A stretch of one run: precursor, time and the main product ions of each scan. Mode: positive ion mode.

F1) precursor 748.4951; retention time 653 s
| m/z | rel. int. |
|---|---|
| 615.5795 | 16 |
| 725.4996 | 80 |
| 725.8372 | 100 |
| 726.1707 | 63 |
| 726.5076 | 32 |
| 726.8345 | 19 |
| 744.4980 | 23 |
| 744.8286 | 36 |
| 745.1834 | 34 |
| 745.5086 | 14 |

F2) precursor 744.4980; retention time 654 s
| m/z | rel. int. |
|---|---|
| 99.0816 | 10 |
| 200.1156 | 10 |
| 337.1054 | 9 |
| 425.1819 | 10 |
| 725.4980 | 52 |
| 725.8348 | 100 |
| 726.1601 | 49 |
| 726.4911 | 11 |
| 742.5052 | 19 |
| 742.8434 | 25 |

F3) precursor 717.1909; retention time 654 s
| m/z | rel. int. |
|---|---|
| 81.0310 | 100 |
| 157.1234 | 63 |
| 175.1328 | 53 |
| 186.1243 | 52 |
| 233.1760 | 83 |
| 389.2537 | 72 |
| 438.2990 | 59 |
| 447.2984 | 78 |
| 467.3100 | 53 |
| 563.3746 | 56 |

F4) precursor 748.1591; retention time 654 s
| m/z | rel. int. |
|---|---|
| 725.5004 | 94 |
| 725.8367 | 100 |
| 726.1668 | 87 |
| 726.5024 | 46 |
| 726.8214 | 14 |
| 727.1694 | 16 |
| 744.4990 | 53 |
| 744.8355 | 87 |
| 745.1729 | 23 |
| 745.5114 | 18 |

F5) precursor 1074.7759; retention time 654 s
| m/z | rel. int. |
|---|---|
| 233.1723 | 19 |
| 447.2932 | 20 |
| 505.3246 | 20 |
| 621.4179 | 18 |
| 725.8335 | 15 |
| 737.5005 | 29 |
| 911.6364 | 33 |
| 970.6773 | 17 |
| 1072.8079 | 16 |
| 1074.7848 | 100 |

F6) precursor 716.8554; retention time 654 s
| m/z | rel. int. |
|---|---|
| 81.0309 | 55 |
| 117.0923 | 64 |
| 186.1244 | 59 |
| 247.8332 | 98 |
| 325.2213 | 59 |
| 409.2714 | 61 |
| 447.2930 | 100 |
| 496.3193 | 56 |
| 505.3354 | 70 |
| 525.3545 | 66 |

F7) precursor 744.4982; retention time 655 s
| m/z | rel. int. |
|---|---|
| 81.0315 | 14 |
| 437.2838 | 14 |
| 725.4910 | 90 |
| 725.8317 | 100 |
| 726.1663 | 84 |
| 726.4982 | 25 |
| 741.4834 | 17 |
| 742.5118 | 28 |
| 742.8473 | 24 |
| 744.4995 | 94 |

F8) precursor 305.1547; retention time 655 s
| m/z | rel. int. |
|---|---|
| 91.0540 | 8 |
| 154.9879 | 2 |
| 164.9870 | 3 |
| 212.2434 | 8 |
| 240.9840 | 3 |
| 303.0419 | 3 |
| 303.0995 | 5 |
| 303.1395 | 6 |
| 303.1865 | 6 |
| 305.1558 | 100 |

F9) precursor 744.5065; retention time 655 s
| m/z | rel. int. |
|---|---|
| 81.0299 | 13 |
| 337.1083 | 15 |
| 725.4924 | 100 |
| 725.8325 | 100 |
| 726.1675 | 72 |
| 726.4988 | 18 |
| 741.5031 | 26 |
| 742.5210 | 22 |
| 742.8399 | 42 |
| 744.5022 | 98 |

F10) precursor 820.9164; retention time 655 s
| m/z | rel. int. |
|---|---|
| 467.3060 | 45 |
| 496.3246 | 45 |
| 525.3464 | 35 |
| 554.3709 | 32 |
| 615.5833 | 40 |
| 737.5059 | 41 |
| 795.5464 | 34 |
| 803.2255 | 47 |
| 803.5574 | 33 |
| 820.9199 | 100 |

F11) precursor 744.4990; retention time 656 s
| m/z | rel. int. |
|---|---|
| 87.0455 | 20 |
| 365.1326 | 7 |
| 725.4982 | 64 |
| 725.8321 | 76 |
| 726.1598 | 32 |
| 726.4923 | 22 |
| 726.8467 | 9 |
| 742.5013 | 13 |
| 742.8464 | 32 |
| 744.5019 | 100 |

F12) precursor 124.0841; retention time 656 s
| m/z | rel. int. |
|---|---|
| 83.0605 | 1 |
| 84.0439 | 2 |
| 124.0877 | 100 |

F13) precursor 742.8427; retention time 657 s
| m/z | rel. int. |
|---|---|
| 87.0444 | 43 |
| 229.1448 | 27 |
| 338.0995 | 30 |
| 487.3214 | 26 |
| 725.5025 | 74 |
| 725.8340 | 54 |
| 726.1655 | 51 |
| 739.6220 | 39 |
| 741.1840 | 28 |
| 742.8474 | 100 |

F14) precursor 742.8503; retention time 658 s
| m/z | rel. int. |
|---|---|
| 87.0431 | 65 |
| 226.9523 | 32 |
| 353.8994 | 19 |
| 423.2692 | 24 |
| 725.4987 | 57 |
| 725.8334 | 78 |
| 726.1800 | 21 |
| 739.5004 | 23 |
| 740.8345 | 32 |
| 742.8464 | 100 |

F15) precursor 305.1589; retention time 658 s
| m/z | rel. int. |
|---|---|
| 177.0154 | 3 |
| 212.2414 | 6 |
| 238.9544 | 2 |
| 260.9554 | 4 |
| 301.9475 | 3 |
| 303.1114 | 2 |
| 305.1575 | 100 |

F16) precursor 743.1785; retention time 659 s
| m/z | rel. int. |
|---|---|
| 87.0448 | 84 |
| 99.0802 | 27 |
| 117.0900 | 25 |
| 145.0893 | 20 |
| 200.1156 | 20 |
| 725.5010 | 100 |
| 725.8359 | 85 |
| 726.1635 | 62 |
| 741.1827 | 22 |
| 743.1879 | 80 |

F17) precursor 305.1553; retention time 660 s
| m/z | rel. int. |
|---|---|
| 91.0529 | 5 |
| 157.0150 | 4 |
| 189.0480 | 6 |
| 212.2363 | 10 |
| 213.2461 | 6 |
| 231.0816 | 5 |
| 243.0527 | 4 |
| 302.6970 | 4 |
| 303.1346 | 10 |
| 305.1574 | 100 |

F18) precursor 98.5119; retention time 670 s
| m/z | rel. int. |
|---|---|
| 77.9995 | 4 |
| 78.9968 | 7 |
| 80.9803 | 3 |
| 82.9958 | 8 |
| 87.0045 | 100 |
| 88.0032 | 4 |
| 88.0227 | 5 |
| 90.9489 | 9 |
| 96.0088 | 77 |
| 97.0090 | 23 |

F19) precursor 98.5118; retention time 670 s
| m/z | rel. int. |
|---|---|
| 74.9393 | 5 |
| 76.0298 | 4 |
| 77.9988 | 3 |
| 87.0047 | 100 |
| 88.0025 | 5 |
| 90.9526 | 4 |
| 91.0161 | 3 |
| 92.0433 | 4 |
| 96.0096 | 91 |
| 97.0093 | 33 |

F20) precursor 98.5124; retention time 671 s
| m/z | rel. int. |
|---|---|
| 77.9991 | 4 |
| 80.0032 | 4 |
| 85.9454 | 2 |
| 86.0066 | 3 |
| 87.0039 | 100 |
| 87.0356 | 4 |
| 88.0036 | 2 |
| 90.9514 | 2 |
| 96.0096 | 71 |
| 97.0090 | 10 |

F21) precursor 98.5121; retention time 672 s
| m/z | rel. int. |
|---|---|
| 77.9830 | 3 |
| 82.9970 | 6 |
| 86.0085 | 10 |
| 86.9585 | 3 |
| 87.0043 | 86 |
| 88.0056 | 6 |
| 89.9309 | 3 |
| 90.9445 | 3 |
| 96.0094 | 100 |
| 97.0110 | 22 |

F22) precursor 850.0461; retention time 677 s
| m/z | rel. int. |
|---|---|
| 543.9677 | 7 |
| 563.9581 | 10 |
| 675.9720 | 14 |
| 693.9933 | 8 |
| 760.6682 | 10 |
| 763.5624 | 7 |
| 790.6232 | 8 |
| 807.9982 | 100 |
| 808.9991 | 18 |
| 850.0467 | 23 |

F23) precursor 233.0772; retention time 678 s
| m/z | rel. int. |
|---|---|
| 105.0288 | 11 |
| 170.9114 | 11 |
| 193.9308 | 24 |
| 209.9457 | 21 |
| 210.9322 | 11 |
| 211.9111 | 19 |
| 211.9395 | 71 |
| 215.0210 | 13 |
| 229.9522 | 15 |
| 233.0808 | 100 |

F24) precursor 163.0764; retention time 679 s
| m/z | rel. int. |
|---|---|
| 84.9599 | 7 |
| 89.0584 | 5 |
| 105.0333 | 57 |
| 113.9422 | 4 |
| 113.9638 | 16 |
| 117.0508 | 4 |
| 131.9748 | 5 |
| 139.9777 | 5 |
| 160.9936 | 4 |
| 163.0760 | 100 |

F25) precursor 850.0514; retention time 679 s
| m/z | rel. int. |
|---|---|
| 190.9998 | 6 |
| 245.9432 | 7 |
| 328.9590 | 6 |
| 451.9554 | 6 |
| 543.9733 | 7 |
| 675.9851 | 10 |
| 693.9971 | 7 |
| 808.0051 | 100 |
| 809.0095 | 9 |
| 850.0477 | 29 |

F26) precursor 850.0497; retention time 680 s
| m/z | rel. int. |
|---|---|
| 185.9494 | 7 |
| 256.9651 | 6 |
| 523.9565 | 8 |
| 563.9758 | 15 |
| 602.6230 | 5 |
| 675.9797 | 15 |
| 807.9169 | 6 |
| 808.0004 | 100 |
| 809.0071 | 29 |
| 850.0522 | 14 |

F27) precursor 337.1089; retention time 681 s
| m/z | rel. int. |
|---|---|
| 98.9844 | 4 |
| 105.0338 | 2 |
| 250.8801 | 1 |
| 288.8898 | 1 |
| 290.8754 | 1 |
| 313.0563 | 1 |
| 314.8763 | 2 |
| 330.8462 | 13 |
| 335.1675 | 1 |
| 337.1040 | 100 |

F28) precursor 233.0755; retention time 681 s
| m/z | rel. int. |
|---|---|
| 79.0548 | 9 |
| 105.0319 | 10 |
| 170.9211 | 8 |
| 180.9310 | 8 |
| 186.9291 | 10 |
| 188.9199 | 12 |
| 193.9297 | 21 |
| 197.0125 | 8 |
| 211.9425 | 30 |
| 233.0758 | 100 |

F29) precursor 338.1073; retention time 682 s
| m/z | rel. int. |
|---|---|
| 98.9851 | 16 |
| 172.9905 | 9 |
| 256.8501 | 8 |
| 267.8900 | 8 |
| 312.8317 | 18 |
| 314.1433 | 10 |
| 314.8775 | 8 |
| 330.7902 | 7 |
| 330.8498 | 49 |
| 338.1065 | 100 |

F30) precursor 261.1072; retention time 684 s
| m/z | rel. int. |
|---|---|
| 166.9987 | 11 |
| 225.9117 | 10 |
| 229.8638 | 8 |
| 231.9012 | 6 |
| 233.9239 | 6 |
| 236.8747 | 6 |
| 238.8678 | 6 |
| 247.9019 | 7 |
| 254.8908 | 8 |
| 261.1092 | 100 |

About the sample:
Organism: Homo sapiens
Instrument: maXis
Material: feces
Study: Danone fermentation study
